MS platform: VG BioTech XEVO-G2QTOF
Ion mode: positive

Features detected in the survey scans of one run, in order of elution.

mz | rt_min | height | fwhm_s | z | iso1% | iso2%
153.128 | 8.60 | 1.2e2 | 3 | - | - | -
224.163 | 8.60 | 1.2e2 | 1 | - | - | -
190.957 | 8.61 | 2.0e2 | 3 | - | - | -
140.994 | 8.62 | 1.9e2 | 4 | - | - | -
182.960 | 8.62 | 1.4e2 | 2 | - | - | -
130.051 | 8.63 | 2.2e2 | 4 | - | - | -
110.017 | 8.65 | 1.7e2 | 3 | - | - | -
422.240 | 8.65 | 1.7e2 | 4 | - | - | -
102.034 | 8.65 | 1.3e2 | 5 | - | - | -
293.217 | 8.65 | 1.2e2 | 4 | - | - | -
147.932 | 8.66 | 1.9e2 | 8 | - | - | -
213.188 | 8.66 | 1.6e2 | 3 | - | - | -
512.295 | 8.66 | 2.8e2 | 4 | - | - | -
281.247 | 8.66 | 2.2e2 | 5 | - | - | -
227.202 | 8.66 | 2.1e2 | 3 | - | - | -
284.908 | 8.66 | 1.6e2 | 4 | - | - | -
163.039 | 8.67 | 2.2e2 | 8 | - | - | -
188.958 | 8.67 | 1.7e2 | 5 | - | - | -
213.183 | 8.67 | 1.5e2 | 5 | - | - | -
113.016 | 8.67 | 2.8e2 | 4 | - | - | -
186.957 | 8.67 | 1.7e2 | 1 | - | - | -
153.138 | 8.67 | 1.3e2 | 2 | - | - | -
421.235 | 8.67 | 3.9e2 | 1 | - | - | -
131.534 | 8.67 | 1.5e2 | 1 | - | - | -
190.958 | 8.67 | 1.4e2 | 3 | - | - | -
171.147 | 8.67 | 1.2e2 | 2 | - | - | -
281.252 | 8.68 | 2.0e2 | 4 | - | - | -
505.206 | 8.68 | 1.8e2 | 1 | - | - | -
112.521 | 8.68 | 1.5e2 | 3 | - | - | -
153.127 | 8.68 | 1.4e2 | 1 | - | - | -
476.273 | 8.69 | 3.5e2 | 3 | - | - | -
158.003 | 8.69 | 3.0e2 | 5 | - | - | -
519.332 | 8.69 | 2.0e2 | 1 | - | - | -
149.929 | 8.69 | 1.6e2 | 5 | - | - | -
158.985 | 8.69 | 1.3e2 | 2 | - | - | -
186.983 | 8.69 | 2.5e2 | 7 | - | - | -
182.960 | 8.69 | 1.2e2 | 3 | - | - | -
156.989 | 8.70 | 2.3e2 | 5 | - | - | -
141.984 | 8.70 | 2.0e2 | 3 | - | - | -
140.997 | 8.70 | 1.4e2 | 3 | - | - | -
